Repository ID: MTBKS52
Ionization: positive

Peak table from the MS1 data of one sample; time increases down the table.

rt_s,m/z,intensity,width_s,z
935,327.929,1.6e1,4,-
936,526.535,4.1e1,13,-
936,602.564,3.9e1,4,-
936,574.542,3.9e1,17,-
936,634.636,3.3e1,3,-
936,484.484,2.5e1,6,-
936,504.456,1.9e1,4,-
936,182.192,1.9e1,6,-
936,590.566,4.4e1,5,-
936,616.419,4.1e1,3,-
936,608.616,3.8e1,7,-
936,615.414,3.6e1,7,-
936,610.627,3.6e1,4,-
936,154.983,3.0e1,4,-
936,435.293,2.5e1,4,-
936,649.419,2.1e1,5,-
936,586.534,2.0e1,4,-
937,594.606,4.5e1,7,-
937,142.996,3.1e1,28,-
937,181.129,2.5e1,4,-
937,535.504,2.4e1,7,-
937,506.469,2.2e1,4,-
937,443.341,1.6e1,6,-
937,145.960,3.8e1,23,-
937,383.265,3.0e1,5,-
938,510.500,4.5e1,9,-
938,598.528,2.2e1,4,-
938,136.028,1.7e1,5,-
938,112.087,1.6e1,5,-
938,618.602,3.7e1,8,1
938,565.554,3.4e1,6,-
938,632.616,3.2e1,9,-
938,593.578,2.9e1,8,-
938,542.564,2.4e1,11,-
939,223.996,6.5e1,5,-
939,536.524,5.1e1,11,-
939,286.914,2.6e1,3,-
939,581.583,2.5e1,6,-
939,186.978,5.8e1,6,-
939,562.546,4.8e1,5,-
939,614.577,2.7e1,8,-
939,607.611,2.5e1,7,-
939,642.590,2.2e1,8,-
939,663.478,1.6e1,6,-
940,341.935,5.9e1,10,-
940,508.491,3.3e1,5,-
940,662.664,2.3e1,7,-
940,401.290,2.1e1,7,-
940,616.433,1.8e1,7,-
940,141.000,5.4e1,6,-
940,300.906,4.1e1,8,-
940,630.601,3.1e1,5,-
940,551.540,2.6e1,4,-
940,688.682,1.9e1,3,-
940,156.997,1.7e1,4,-
940,486.829,1.5e1,5,-
941,596.615,3.6e1,5,-
941,565.546,3.1e1,2,-
941,553.554,3.1e1,7,-
941,563.542,2.8e1,5,-
941,589.560,2.7e1,7,-
941,591.572,2.6e1,8,-
941,511.515,2.2e1,5,-
941,620.610,4.4e1,5,-
941,163.995,2.9e1,18,-
941,621.624,2.7e1,5,-
941,505.268,2.3e1,6,-
941,494.817,2.1e1,4,-
941,136.024,1.8e1,5,-
941,674.670,1.7e1,4,-
942,538.540,6.2e1,19,-
942,534.506,3.5e1,10,-
942,581.591,3.5e1,5,-
942,335.282,2.0e1,5,-
942,429.409,1.9e1,7,-
942,528.555,1.7e1,6,-
942,578.568,5.8e1,5,-
942,554.568,5.4e1,19,-
942,548.516,4.4e1,5,-
942,158.968,3.8e1,12,-
942,588.550,3.6e1,8,-
942,648.655,2.9e1,6,-
942,640.584,2.0e1,4,-
942,647.625,2.0e1,9,-
942,492.459,1.7e1,4,-
943,590.575,4.6e1,6,-
943,634.631,4.3e1,7,-
943,577.556,2.6e1,5,-
943,519.141,2.5e1,6,-
943,556.569,2.3e1,5,-
943,611.624,2.0e1,3,-
943,178.993,1.8e1,3,-
943,662.652,3.0e1,10,-
943,577.564,3.0e1,13,-
943,327.925,2.0e1,5,-
944,223.994,6.4e1,19,-
944,618.596,4.5e1,3,-
944,510.510,4.3e1,13,-
944,537.533,2.6e1,4,-
944,495.484,1.6e1,4,-
944,592.584,6.1e1,27,-
944,604.582,5.1e1,16,-
944,600.425,3.3e1,3,-
944,672.647,2.3e1,4,-
944,482.471,2.3e1,3,-
944,313.913,2.2e1,7,-
945,365.277,4.0e1,3,-
945,520.491,3.3e1,17,-
945,595.610,3.0e1,11,-
945,664.679,2.3e1,6,-
945,620.619,5.9e1,4,-
945,601.427,2.5e1,6,-
945,506.476,2.3e1,5,-
945,357.266,1.7e1,8,-
946,186.983,5.7e1,10,-
946,546.506,4.1e1,16,-
946,565.556,3.7e1,16,-
946,632.616,3.6e1,5,-
946,624.639,3.3e1,15,-
946,674.666,2.2e1,10,-
946,678.702,2.2e1,6,-
946,609.617,2.1e1,9,-
946,617.599,1.9e1,5,-
946,602.570,4.3e1,11,-
946,599.413,2.6e1,3,-
946,443.336,1.9e1,6,-
947,579.576,3.6e1,18,-
947,971.608,2.3e1,4,-
947,286.910,2.3e1,6,-
947,597.607,1.8e1,5,-
947,583.587,1.8e1,3,-
947,465.255,1.7e1,4,-
947,604.588,5.5e1,11,-
947,540.554,5.4e1,29,-
947,588.545,4.3e1,8,-
947,623.624,2.5e1,16,-
947,927.252,2.3e1,3,1
947,649.656,2.0e1,5,-
947,492.457,1.9e1,8,-
947,532.484,1.9e1,4,-
947,505.254,1.9e1,3,-
947,518.471,1.8e1,10,-
948,576.557,5.7e1,11,-
948,407.337,5.1e1,11,-
948,715.194,3.9e1,5,-
948,905.569,3.5e1,4,-
948,508.491,3.3e1,21,-
948,546.497,2.9e1,6,-
948,648.461,2.8e1,4,-
948,976.578,2.5e1,5,-
948,257.250,2.3e1,4,-
948,484.492,2.3e1,10,-
948,535.504,2.2e1,4,-
948,964.605,2.0e1,4,-
948,382.960,2.0e1,5,-
948,601.554,2.0e1,4,-
948,507.278,2.0e1,6,-
948,379.158,1.9e1,4,-
948,494.823,1.8e1,4,-
948,429.405,1.7e1,11,-
948,445.324,1.7e1,7,-
948,814.524,1.6e1,3,-
948,578.569,7.1e1,21,-
948,341.934,6.2e1,8,1
948,590.567,5.9e1,16,-
948,526.533,4.1e1,14,-
948,407.347,3.5e1,5,-
948,542.564,3.5e1,3,-
948,145.962,3.1e1,5,-
948,970.605,2.9e1,4,-
948,110.521,2.8e1,52,-
948,353.196,2.7e1,4,-
948,579.280,1.8e1,6,-
948,504.453,1.6e1,6,-
949,550.539,6.5e1,43,-
949,564.553,6.5e1,24,-
949,608.619,4.8e1,10,-
949,532.496,2.3e1,7,-
949,652.656,2.1e1,5,-
949,521.493,1.8e1,9,-
949,141.000,5.9e1,7,-
949,618.603,4.8e1,16,-
949,607.602,3.0e1,14,-
949,619.593,2.3e1,6,-
949,441.329,2.2e1,3,-
950,600.543,2.9e1,6,-
950,658.637,2.5e1,5,-
950,183.975,2.2e1,2,-
950,494.477,2.2e1,4,-
950,672.635,2.0e1,4,-
950,527.551,1.9e1,8,-
950,456.462,1.8e1,5,-
950,522.507,4.1e1,7,-
950,496.491,3.6e1,15,-
950,551.541,3.0e1,7,-
950,115.966,2.5e1,5,-
950,664.679,2.5e1,6,-
950,505.446,2.0e1,4,-
951,596.618,4.3e1,8,-
951,284.922,2.8e1,5,-
951,566.571,7.4e1,37,-
951,622.628,4.8e1,5,-
951,528.559,2.4e1,6,-
951,663.659,1.8e1,4,-
951,691.689,1.7e1,7,-
952,628.590,3.4e1,11,-
952,567.564,3.2e1,4,-
952,688.685,2.0e1,7,-
952,634.633,4.6e1,15,-
952,609.614,2.7e1,4,-
952,575.529,2.6e1,4,-
952,399.312,1.7e1,3,-
953,660.651,3.9e1,4,-
953,522.514,3.6e1,4,-
953,621.624,2.4e1,4,-
953,357.266,2.3e1,10,-
953,413.276,2.2e1,6,-
953,927.248,1.8e1,2,-
953,342.943,1.7e1,2,-
953,684.651,1.6e1,2,-
953,142.967,1.6e1,5,-
953,562.535,5.6e1,14,-
953,617.421,3.2e1,6,-
953,640.560,2.0e1,4,-
953,525.533,1.9e1,5,-
953,597.627,1.9e1,5,-
954,406.338,5.6e1,5,-
954,380.213,5.6e1,4,-
954,554.567,5.5e1,3,-
954,582.602,5.3e1,23,-
954,601.421,3.2e1,5,-
954,542.556,2.3e1,5,-
954,536.517,4.8e1,8,-
954,600.562,3.3e1,3,-
954,672.649,3.2e1,5,-
954,498.509,2.9e1,20,-
954,494.464,2.4e1,9,-
954,603.575,2.3e1,7,-
954,484.502,2.0e1,3,-
954,115.971,1.8e1,5,-
955,606.598,5.3e1,3,-
955,560.521,3.4e1,5,-
955,579.572,3.4e1,3,-
955,662.662,2.9e1,7,-
955,145.955,2.3e1,6,-
955,556.581,1.8e1,4,-
955,112.090,1.6e1,8,-
955,592.585,6.9e1,13,-
955,618.610,4.9e1,5,-
955,588.555,4.2e1,6,-
955,737.478,3.9e1,4,-
955,574.534,3.8e1,8,-
955,591.577,3.1e1,3,-
955,300.908,2.7e1,6,-
955,663.675,2.4e1,5,-
955,532.482,2.4e1,6,-
955,631.600,2.2e1,8,-
955,383.321,2.0e1,4,-
955,640.585,2.0e1,5,-
956,140.995,4.9e1,2,-
956,773.531,4.6e1,8,1
956,496.481,3.4e1,14,-
956,103.960,2.5e1,23,-
956,829.502,2.0e1,7,-
956,137.970,1.7e1,8,-
956,566.565,6.5e1,5,-
956,646.629,3.7e1,10,-
956,650.660,3.5e1,20,-
956,443.335,1.9e1,6,-
957,604.578,5.6e1,6,-
957,611.478,5.0e1,7,-
957,624.642,4.3e1,7,-
957,648.642,3.8e1,6,-
957,808.559,3.6e1,6,-
957,555.566,3.3e1,6,-
957,512.520,3.3e1,6,-
957,637.655,1.9e1,4,-
957,487.375,1.9e1,4,-
957,692.710,1.5e1,5,-
958,577.563,2.7e1,6,-
958,535.509,2.5e1,9,-
958,684.643,2.2e1,5,-
958,554.567,5.4e1,10,-
958,536.522,4.9e1,6,-
958,241.892,3.5e1,9,-
958,510.512,3.4e1,10,-
958,593.594,3.4e1,12,-
958,560.529,3.2e1,6,-
958,676.676,2.9e1,9,-
958,163.994,2.8e1,4,-
958,482.469,2.2e1,5,-
958,688.670,1.9e1,3,-
958,661.661,1.7e1,7,-
959,602.565,4.6e1,6,-
959,548.521,4.1e1,6,-
959,632.611,3.8e1,7,-
959,700.670,1.9e1,7,-
959,617.432,6.4e1,3,-
959,538.537,6.1e1,8,-
959,636.656,3.8e1,3,-
959,621.618,2.7e1,3,-
959,140.965,2.0e1,10,-
960,633.435,3.6e1,4,-
960,616.406,3.1e1,4,-
960,624.658,2.8e1,8,-
960,628.593,2.7e1,4,-
960,615.408,2.2e1,5,-
960,631.611,2.2e1,5,-
960,561.514,1.9e1,4,-
960,606.605,5.4e1,7,-
960,610.623,3.6e1,6,-
960,609.614,2.8e1,4,-
960,158.969,2.4e1,6,-
960,670.631,2.1e1,5,-
960,597.614,2.0e1,6,-
960,245.883,1.8e1,9,-
961,564.557,7.1e1,17,-
961,638.650,3.9e1,5,-
961,182.197,3.5e1,5,-
961,534.509,3.4e1,4,-
961,241.888,2.3e1,7,-
961,149.030,1.6e1,5,-
961,115.968,1.6e1,10,-
961,141.000,4.9e1,7,-
961,622.628,4.7e1,3,-
961,250.182,3.6e1,5,-
961,401.296,2.7e1,5,-
961,635.637,2.6e1,17,-
961,572.518,2.5e1,5,-
961,275.276,2.0e1,5,-
961,615.570,1.9e1,5,-
961,399.318,1.8e1,3,-
962,389.274,5.2e1,3,-
962,524.521,4.7e1,33,-
962,579.565,4.1e1,7,-
962,146.984,3.8e1,48,-
962,228.198,3.1e1,4,-
962,607.596,2.7e1,4,-
962,674.659,2.6e1,9,-
962,563.544,2.5e1,8,-
962,506.468,2.3e1,3,-
962,927.252,2.2e1,8,-
962,413.267,2.2e1,3,-
962,339.342,2.2e1,4,-
962,604.583,7.2e1,11,1
962,619.607,6.6e1,5,-
962,410.240,5.9e1,5,-
962,630.605,3.5e1,12,-
962,647.638,2.4e1,6,-
963,568.584,6.3e1,33,-
963,620.619,6.2e1,19,-
963,186.980,4.5e1,5,-
963,574.534,3.5e1,8,-
963,650.668,3.4e1,4,-
963,542.567,2.5e1,7,-
963,672.635,2.3e1,4,-
963,561.531,1.8e1,9,-
964,634.636,5.7e1,8,-
964,536.520,5.2e1,10,-
964,540.551,4.5e1,19,-
964,616.583,4.2e1,29,-
964,648.651,3.8e1,10,-
964,610.632,3.3e1,6,1
964,551.540,2.9e1,3,-
964,595.602,2.9e1,11,-
964,570.592,2.0e1,5,-
964,548.517,4.0e1,9,-
964,636.647,3.7e1,12,-
964,591.567,3.3e1,7,-
964,553.572,2.8e1,4,-
964,642.613,2.6e1,3,-
964,492.451,2.1e1,8,1
964,480.467,1.9e1,5,-
964,110.524,1.8e1,6,-
965,526.539,4.4e1,13,-
965,558.504,2.4e1,4,-
965,484.397,1.7e1,9,-
965,562.535,4.9e1,5,-
965,603.576,3.0e1,6,-
965,804.541,2.8e1,4,-
965,525.521,2.5e1,5,-
965,494.475,2.4e1,2,-
965,443.334,2.2e1,5,-
965,555.573,2.1e1,8,-
965,217.108,2.0e1,4,-
966,811.501,5.7e1,5,1
966,538.540,5.2e1,17,-
966,603.564,2.6e1,5,-
966,676.680,2.5e1,5,-
966,241.892,2.5e1,8,-
966,609.631,2.4e1,4,-
966,506.471,2.1e1,10,-
966,806.565,1.8e1,4,-
966,789.530,1.8e1,4,-
966,452.406,1.5e1,6,-
966,341.939,5.4e1,26,-
966,406.338,4.6e1,4,-
966,539.542,3.3e1,7,-
966,621.629,2.9e1,5,-
966,642.597,2.7e1,5,-
